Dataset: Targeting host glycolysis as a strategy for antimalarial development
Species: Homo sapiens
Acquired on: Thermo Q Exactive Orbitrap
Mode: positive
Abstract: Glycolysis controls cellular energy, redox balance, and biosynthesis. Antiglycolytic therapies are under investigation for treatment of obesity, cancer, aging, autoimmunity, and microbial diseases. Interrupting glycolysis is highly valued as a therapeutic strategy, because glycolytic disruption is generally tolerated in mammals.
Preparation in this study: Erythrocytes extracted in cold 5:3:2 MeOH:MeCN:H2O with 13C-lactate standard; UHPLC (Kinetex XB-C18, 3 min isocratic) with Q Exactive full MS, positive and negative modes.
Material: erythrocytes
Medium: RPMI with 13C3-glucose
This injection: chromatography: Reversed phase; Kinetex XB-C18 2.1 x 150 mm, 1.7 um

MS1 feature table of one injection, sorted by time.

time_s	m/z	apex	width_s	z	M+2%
25	180.066	6.3e4	15	-	-
27	159.964	5.7e4	7	-	-
28	299.062	9.7e4	19	-	-
29	75.058	5.3e4	6	-	-
29	104.043	5.2e4	8	-	-
31	168.077	6.8e4	18	-	-
31	146.044	6.7e4	16	-	-
31	163.060	6.4e4	19	-	-
31	131.113	6.2e4	16	-	-
31	154.967	5.9e4	11	-	-
31	153.936	7.0e4	9	-	-
31	137.071	5.2e4	10	-	-
32	236.957	7.6e4	13	-	-
32	377.263	6.3e4	11	-	-
32	173.118	6.0e4	10	-	-
32	189.074	5.9e4	4	-	-
33	195.949	7.4e4	10	-	-
33	184.909	7.1e4	11	-	-
33	111.969	6.1e4	22	-	-
33	101.108	6.0e4	15	-	-
33	207.925	6.0e4	14	-	-
33	148.097	5.3e4	9	-	-
34	204.967	5.4e4	9	-	-
34	126.972	5.2e4	6	-	-
34	126.066	4.9e4	6	-	-
35	103.076	4.8e4	5	-	-
36	228.232	5.7e4	5	-	-
36	116.090	5.0e4	6	-	-
37	74.063	7.9e4	9	-	-
38	129.055	7.9e4	4	-	-
38	218.984	6.4e4	9	-	-
38	140.011	6.3e4	13	-	-
38	75.058	4.9e4	5	-	-
38	108.045	6.4e4	16	-	-
38	150.930	6.1e4	9	-	-
38	115.059	5.4e4	9	-	-
40	159.965	6.6e4	9	-	-
41	133.975	5.3e4	10	-	-
42	419.316	5.7e4	12	-	-
42	178.925	6.9e4	17	-	-
43	158.118	5.9e4	10	-	-
44	205.097	2.1e5	40	-	-
44	125.917	7.7e4	24	-	-
44	169.097	7.4e4	33	-	-
44	253.216	7.3e4	8	-	-
44	119.090	6.3e4	29	-	-
44	173.117	6.0e4	11	-	-
44	211.206	3.7e5	9	-	-
44	519.139	2.4e5	3	-	-
44	462.147	2.3e5	3	-	-
44	147.117	1.9e5	9	-	-
44	463.131	1.5e5	8	-	-
44	67.055	1.5e5	11	-	-
44	173.133	1.1e5	9	-	-
44	329.005	9.6e4	20	-	-
44	225.149	9.4e4	7	-	-
44	239.201	9.2e4	7	-	-
44	74.063	8.9e4	4	-	-
44	129.055	8.9e4	13	-	-
44	100.080	8.3e4	7	-	-
44	168.961	7.8e4	28	-	-
44	156.110	7.4e4	5	-	-
44	140.115	6.9e4	20	-	-
44	138.066	6.5e4	24	-	-
45	169.050	3.4e5	4	-	-
45	193.195	3.4e5	5	-	-
45	155.143	3.3e5	9	-	-
45	205.159	3.2e5	9	-	-
45	161.133	3.1e5	9	-	-
45	237.221	2.4e5	6	-	-
45	223.169	2.3e5	10	-	-
45	165.128	2.3e5	8	-	-
45	192.138	2.3e5	10	-	-
45	191.143	2.2e5	9	-	-
45	161.060	2.1e5	10	-	-
45	117.070	2.0e5	12	-	-
45	175.076	1.7e5	7	-	-
45	251.164	1.6e5	9	-	-
45	79.055	1.5e5	11	-	-
45	172.133	1.4e5	7	-	-
45	221.190	1.3e5	7	-	-
45	263.164	1.3e5	8	-	-
45	145.101	1.3e5	9	-	-
45	159.117	1.2e5	7	-	-
45	223.206	1.1e5	5	-	-
45	144.110	1.1e5	13	-	-
45	213.149	1.1e5	6	-	-
45	203.180	1.0e5	9	-	-
45	128.062	9.8e4	9	-	-
45	115.055	9.2e4	9	-	-
45	233.190	8.8e4	10	-	-
45	126.100	8.1e4	12	-	-
45	186.149	6.7e4	6	-	-
45	77.071	6.3e4	18	-	-
46	203.143	2.9e5	9	-	-
46	271.263	2.9e5	4	-	-
46	205.195	2.4e5	6	-	-
46	183.081	2.0e5	10	-	-
46	179.070	1.5e5	10	-	-
46	285.279	1.4e5	11	-	-
46	273.185	1.0e5	7	-	-
46	191.104	9.5e4	9	-	-
46	299.062	8.5e4	11	-	-
46	159.138	8.1e4	10	-	-
46	125.133	7.7e4	5	-	-
46	179.143	7.4e4	16	-	-
46	102.064	7.2e4	12	-	-
46	201.185	7.2e4	9	-	-
46	146.118	6.6e4	25	-	-
46	128.082	5.9e4	9	-	-
46	110.021	7.5e4	16	-	-
46	180.066	6.5e4	12	-	-
46	159.102	6.3e4	18	-	-
46	101.108	6.0e4	9	-	-
47	126.103	6.7e4	8	-	-
47	228.232	5.9e4	7	-	-
47	99.092	5.4e4	7	-	-
48	223.133	2.4e5	11	-	-
48	171.102	1.0e5	3	-	-
48	104.108	1.0e5	9	-	-
48	101.097	7.8e4	32	-	-
48	131.071	6.1e4	7	-	-
48	116.079	6.1e4	8	-	-
48	392.288	6.0e4	5	-	-
48	419.316	6.0e4	7	-	-
48	377.263	5.5e4	7	-	-
48	134.060	5.7e4	13	-	-
48	195.949	5.2e4	6	-	-
50	164.071	6.6e4	25	-	-
50	204.967	6.1e4	5	-	-
51	228.899	7.2e4	7	-	-
51	178.058	7.1e4	25	-	-
51	100.080	6.7e4	9	-	-
51	167.082	5.6e4	5	-	-
53	178.925	6.7e4	7	-	-
53	159.965	5.8e4	8	-	-
54	179.991	3.4e5	5	-	-
54	207.986	2.1e5	5	-	-
54	152.983	2.0e5	3	-	-
54	203.007	1.9e5	4	-	-
54	184.970	1.6e5	4	-	-
54	154.981	1.4e5	3	-	-
54	153.017	9.7e4	3	-	-
55	214.981	2.8e5	3	-	-
55	156.975	1.2e5	3	-	-
55	193.048	1.1e5	3	-	-
55	227.945	1.1e5	3	-	-
55	254.881	8.5e4	3	-	-
55	168.077	6.7e4	9	-	-
56	182.033	3.7e5	4	-	-
56	244.958	2.8e5	5	-	-
56	246.955	2.7e5	4	-	-
56	99.981	2.4e5	5	-	-
56	251.829	2.2e5	5	-	-
56	94.975	2.1e5	5	-	-
56	184.031	1.7e5	3	-	-
56	236.927	1.2e5	3	-	-
56	101.978	1.2e5	3	-	-
56	252.884	1.1e5	4	-	-
56	121.986	9.9e4	3	-	-
56	145.001	8.6e4	3	-	-
56	96.972	7.6e4	3	-	-
56	221.942	3.3e5	4	-	-
56	223.939	3.1e5	4	-	-
56	203.077	2.3e5	5	-	-
56	145.035	2.1e5	6	-	-
56	191.043	1.4e5	3	-	-
56	91.046	1.0e5	3	-	-
56	137.012	9.6e4	3	-	-
56	163.045	9.5e4	4	-	-
56	161.030	8.4e4	3	-	-
56	108.558	7.7e4	3	-	-
57	171.099	3.2e5	14	-	-
57	80.949	3.1e5	5	-	-
57	156.014	2.5e5	7	-	-
57	188.023	2.4e5	7	-	-
57	254.987	2.1e5	4	-	-
57	208.955	1.5e5	4	-	-
57	112.539	1.4e5	7	-	-
57	170.855	1.3e5	3	-	-
57	68.983	1.2e5	5	-	-
57	146.996	1.2e5	5	-	-
57	262.913	1.2e5	4	-	-
57	142.035	1.1e5	6	-	-
57	256.984	1.1e5	4	-	-
57	213.110	9.6e4	4	-	-
57	215.126	9.4e4	8	-	-
57	160.046	7.6e4	4	-	-
58	94.548	3.5e5	5	-	-
58	98.919	3.3e5	10	-	-
58	213.146	2.5e5	14	-	-
58	89.524	1.7e5	7	-	-
58	196.878	1.5e5	9	-	-
58	85.089	1.5e5	7	-	-
58	84.038	1.4e5	7	-	-
58	93.603	1.4e5	7	-	-
58	192.062	1.2e5	6	-	-
58	173.078	1.1e5	13	-	-
58	98.551	1.1e5	6	-	-
58	252.163	2.0e5	9	-	-
